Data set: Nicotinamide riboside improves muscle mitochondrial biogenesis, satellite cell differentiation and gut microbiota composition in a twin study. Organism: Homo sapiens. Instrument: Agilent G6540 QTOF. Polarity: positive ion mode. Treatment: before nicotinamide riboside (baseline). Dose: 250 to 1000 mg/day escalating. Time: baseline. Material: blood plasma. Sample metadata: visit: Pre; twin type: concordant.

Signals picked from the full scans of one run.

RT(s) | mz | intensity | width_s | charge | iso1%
73 | 566.321 | 1.3e3 | 4 | - | -
73 | 162.077 | 7.5e2 | 4 | - | -
73 | 617.464 | 7.4e2 | 2 | - | -
73 | 229.199 | 7.3e2 | 15 | - | -
73 | 385.349 | 5.4e2 | 7 | - | -
73 | 582.294 | 5.4e2 | 4 | - | -
73 | 142.098 | 4.2e2 | 12 | - | -
73 | 402.285 | 1.5e3 | 4 | - | -
73 | 316.321 | 7.5e2 | 27 | - | -
73 | 280.239 | 6.6e2 | 9 | - | -
73 | 595.347 | 6.1e2 | 6 | - | -
73 | 283.175 | 5.7e2 | 7 | - | -
73 | 1070.720 | 4.2e2 | 2 | - | -
73 | 182.135 | 3.7e2 | 7 | - | -
74 | 1003.704 | 1.5e3 | 3 | 1 | 46
74 | 1067.702 | 1.4e3 | 4 | - | -
74 | 594.483 | 1.2e3 | 4 | - | -
74 | 363.311 | 8.8e2 | 12 | - | -
74 | 613.257 | 7.3e2 | 4 | - | -
74 | 125.090 | 4.2e2 | 19 | - | -
74 | 1023.676 | 4.1e2 | 4 | - | -
74 | 560.310 | 1.7e3 | 4 | 1 | 36
74 | 1001.691 | 1.6e3 | 3 | 1 | 62
74 | 580.434 | 1.0e3 | 4 | 1 | 36
74 | 611.242 | 9.4e2 | 4 | - | -
74 | 504.341 | 9.3e2 | 4 | - | -
74 | 333.301 | 7.9e2 | 14 | - | -
74 | 203.066 | 6.9e2 | 7 | - | -
74 | 381.343 | 5.9e2 | 13 | - | -
74 | 156.113 | 4.8e2 | 10 | - | -
74 | 721.584 | 4.7e2 | 4 | - | -
74 | 214.183 | 4.1e2 | 5 | - | -
74 | 785.648 | 4.0e2 | 9 | - | -
74 | 600.333 | 3.7e2 | 3 | - | -
75 | 578.419 | 1.2e3 | 5 | - | -
75 | 585.375 | 9.3e2 | 3 | - | -
75 | 621.271 | 6.6e2 | 4 | - | -
75 | 251.157 | 5.0e2 | 2 | - | -
75 | 718.557 | 4.9e2 | 5 | - | -
75 | 195.148 | 4.4e2 | 4 | - | -
75 | 141.102 | 3.7e2 | 11 | - | -
76 | 226.180 | 8.4e2 | 14 | - | -
76 | 591.451 | 8.4e2 | 4 | - | -
76 | 131.163 | 5.6e2 | 12 | - | -
76 | 593.331 | 5.1e2 | 6 | - | -
76 | 325.200 | 3.8e2 | 5 | - | -
76 | 502.328 | 1.3e3 | 6 | 1 | 28
76 | 719.569 | 1.2e3 | 7 | 1 | 45
76 | 999.675 | 1.2e3 | 3 | 1 | 48
76 | 609.228 | 1.0e3 | 2 | - | -
76 | 258.170 | 9.7e2 | 4 | - | -
76 | 391.285 | 6.7e2 | 6 | - | -
76 | 1062.657 | 6.5e2 | 5 | - | -
77 | 566.453 | 1.8e3 | 4 | 1 | 31
77 | 717.555 | 1.4e3 | 4 | - | -
77 | 598.388 | 9.9e2 | 4 | - | -
77 | 484.403 | 4.5e2 | 16 | - | -
78 | 244.191 | 1.4e3 | 16 | 1 | 29
78 | 276.196 | 1.3e3 | 15 | - | -
78 | 1037.655 | 1.1e3 | 4 | 1 | 67
78 | 466.328 | 1.0e3 | 4 | - | -
78 | 590.453 | 9.6e2 | 4 | - | -
78 | 602.263 | 5.6e2 | 6 | - | -
78 | 1279.916 | 5.2e2 | 6 | - | -
78 | 347.314 | 5.1e2 | 15 | - | -
78 | 251.187 | 4.8e2 | 7 | - | -
78 | 153.139 | 4.3e2 | 6 | - | -
78 | 585.228 | 1.1e3 | 4 | - | -
78 | 257.221 | 8.7e2 | 3 | - | -
78 | 242.220 | 7.7e2 | 5 | - | -
78 | 128.081 | 7.5e2 | 3 | - | -
78 | 234.221 | 6.8e2 | 16 | - | -
78 | 378.325 | 6.7e2 | 14 | - | -
78 | 148.112 | 5.9e2 | 3 | - | -
78 | 391.280 | 5.1e2 | 4 | - | -
79 | 595.257 | 1.2e3 | 3 | 1 | 54
79 | 679.511 | 9.3e2 | 6 | 1 | 45
79 | 628.499 | 8.3e2 | 37 | - | -
79 | 601.263 | 7.8e2 | 6 | - | -
79 | 195.186 | 6.9e2 | 16 | - | -
79 | 574.315 | 6.2e2 | 4 | - | -
79 | 262.254 | 4.7e2 | 6 | - | -
79 | 381.340 | 4.6e2 | 8 | - | -
79 | 542.426 | 4.1e2 | 8 | - | -
79 | 172.097 | 3.6e2 | 6 | - | -
79 | 1135.669 | 1.9e3 | 2 | 1 | 63
79 | 989.657 | 1.4e3 | 2 | - | -
79 | 606.294 | 1.0e3 | 2 | - | -
79 | 1061.656 | 8.4e2 | 5 | - | -
79 | 1085.653 | 6.7e2 | 2 | - | -
79 | 834.604 | 3.5e2 | 3 | - | -
80 | 272.185 | 1.6e3 | 3 | - | -
80 | 590.382 | 8.0e2 | 4 | - | -
80 | 702.544 | 7.7e2 | 9 | - | -
81 | 776.511 | 7.3e2 | 6 | - | -
81 | 777.513 | 6.2e2 | 5 | - | -
81 | 219.013 | 5.9e2 | 6 | - | -
81 | 175.987 | 5.7e2 | 6 | - | -
81 | 422.347 | 4.0e2 | 8 | - | -
81 | 562.326 | 1.7e3 | 5 | 1 | 31
81 | 152.022 | 8.0e2 | 4 | - | -
81 | 623.285 | 7.0e2 | 4 | - | -
82 | 136.048 | 1.3e3 | 4 | - | -
82 | 249.106 | 7.7e2 | 2 | - | -
82 | 506.361 | 1.8e3 | 6 | 1 | 39
82 | 302.196 | 1.1e3 | 3 | - | -
82 | 1589.051 | 8.9e2 | 2 | 1 | 108
82 | 231.144 | 4.0e2 | 3 | - | -
83 | 396.162 | 1.2e3 | 3 | - | -
83 | 72.044 | 9.7e2 | 2 | - | -
83 | 1587.031 | 8.2e2 | 3 | 1 | 54
83 | 621.269 | 7.8e2 | 4 | - | -
83 | 199.130 | 7.7e2 | 7 | - | -
83 | 1098.631 | 4.6e2 | 3 | - | -
83 | 319.285 | 3.7e2 | 6 | - | -
84 | 1565.049 | 1.4e3 | 4 | 1 | 72
84 | 217.015 | 1.3e3 | 4 | - | -
84 | 534.357 | 8.8e2 | 4 | - | -
84 | 409.367 | 8.6e2 | 6 | - | -
84 | 1085.658 | 5.0e2 | 2 | 1 | 66
84 | 339.289 | 4.9e2 | 2 | - | -
84 | 1070.156 | 4.1e2 | 4 | - | -
84 | 330.226 | 1.1e3 | 5 | - | -
84 | 532.339 | 8.9e2 | 4 | - | -
84 | 1081.653 | 5.1e2 | 3 | - | -
84 | 1585.020 | 4.6e2 | 2 | - | -
85 | 682.328 | 1.7e3 | 3 | - | -
85 | 363.314 | 5.5e2 | 4 | - | -
85 | 528.437 | 4.5e2 | 7 | - | -
85 | 619.258 | 1.2e3 | 4 | - | -
85 | 1105.610 | 9.2e2 | 2 | 1 | 88
85 | 337.275 | 5.8e2 | 7 | - | -
85 | 1092.592 | 5.0e2 | 4 | 1 | 68
85 | 1279.916 | 4.4e2 | 7 | - | -
85 | 195.148 | 3.8e2 | 6 | - | -
86 | 578.393 | 1.7e3 | 3 | 1 | 39
86 | 963.643 | 1.2e3 | 3 | 1 | 36
86 | 1043.138 | 9.8e2 | 4 | - | -
86 | 1055.633 | 7.0e2 | 3 | - | -
86 | 1556.991 | 6.6e2 | 2 | - | -
86 | 1277.904 | 6.2e2 | 4 | - | -
86 | 1068.588 | 6.1e2 | 4 | - | -
87 | 313.275 | 1.6e3 | 4 | 1 | 24
87 | 1053.629 | 7.7e2 | 3 | - | -
87 | 257.114 | 7.1e2 | 4 | - | -
87 | 599.441 | 5.8e2 | 4 | - | -
87 | 534.793 | 5.7e2 | 4 | - | -
87 | 501.347 | 5.3e2 | 3 | - | -
87 | 1019.131 | 1.2e3 | 4 | - | -
87 | 770.468 | 8.1e2 | 3 | 2 | 110
87 | 104.107 | 7.7e2 | 5 | - | -
87 | 1532.990 | 7.6e2 | 5 | 1 | 108
87 | 283.238 | 6.8e2 | 6 | - | -
87 | 318.227 | 6.0e2 | 6 | - | -
87 | 1032.635 | 3.7e2 | 2 | - | -
88 | 1029.631 | 1.3e3 | 2 | 2 | 122
88 | 1508.986 | 1.3e3 | 4 | 1 | 90
88 | 142.086 | 8.3e2 | 5 | - | -
88 | 1253.902 | 5.6e2 | 6 | 1 | 107
88 | 1091.598 | 4.8e2 | 5 | - | -
89 | 1044.584 | 1.4e3 | 4 | 1 | 58
89 | 384.775 | 7.4e2 | 6 | - | -
89 | 1484.985 | 5.2e2 | 3 | - | -
89 | 755.388 | 4.7e2 | 2 | - | -
89 | 1082.560 | 4.2e2 | 3 | - | -
89 | 595.256 | 1.6e3 | 4 | 1 | 40
89 | 1011.640 | 1.2e3 | 3 | 1 | 61
89 | 506.323 | 1.1e3 | 4 | 1 | 31
89 | 540.302 | 7.2e2 | 4 | - | -
89 | 1035.640 | 5.5e2 | 3 | - | -
89 | 586.266 | 4.0e2 | 5 | - | -
90 | 987.641 | 1.6e3 | 4 | - | -
90 | 975.646 | 1.1e3 | 4 | 1 | 50
90 | 585.230 | 8.9e2 | 3 | - | -
90 | 506.353 | 8.5e2 | 4 | - | -
90 | 208.134 | 8.2e2 | 6 | - | -
90 | 574.317 | 7.9e2 | 5 | - | -
90 | 142.097 | 5.8e2 | 10 | - | -
90 | 999.650 | 5.3e2 | 4 | - | -
90 | 319.284 | 4.9e2 | 6 | - | -
90 | 126.110 | 3.6e2 | 4 | - | -
90 | 1001.666 | 1.5e3 | 4 | 1 | 70
90 | 532.282 | 8.1e2 | 4 | - | -
90 | 513.422 | 5.6e2 | 9 | - | -
90 | 834.602 | 4.6e2 | 9 | - | -
90 | 528.431 | 4.4e2 | 6 | - | -
90 | 788.611 | 3.7e2 | 6 | - | -
91 | 132.102 | 1.9e3 | 8 | - | -
91 | 640.316 | 1.5e3 | 4 | 1 | 54
91 | 492.307 | 1.5e3 | 5 | 1 | 43
91 | 504.308 | 9.7e2 | 4 | - | -
91 | 136.050 | 4.6e2 | 14 | - | -
91 | 365.347 | 4.4e2 | 11 | - | -
91 | 210.162 | 4.2e2 | 9 | - | -
91 | 312.159 | 4.0e2 | 12 | - | -
91 | 385.279 | 3.5e2 | 3 | - | -
92 | 492.311 | 1.7e3 | 7 | 1 | 37
92 | 480.340 | 1.4e3 | 5 | - | -
92 | 480.309 | 1.0e3 | 6 | - | -
92 | 391.286 | 8.3e2 | 11 | - | -
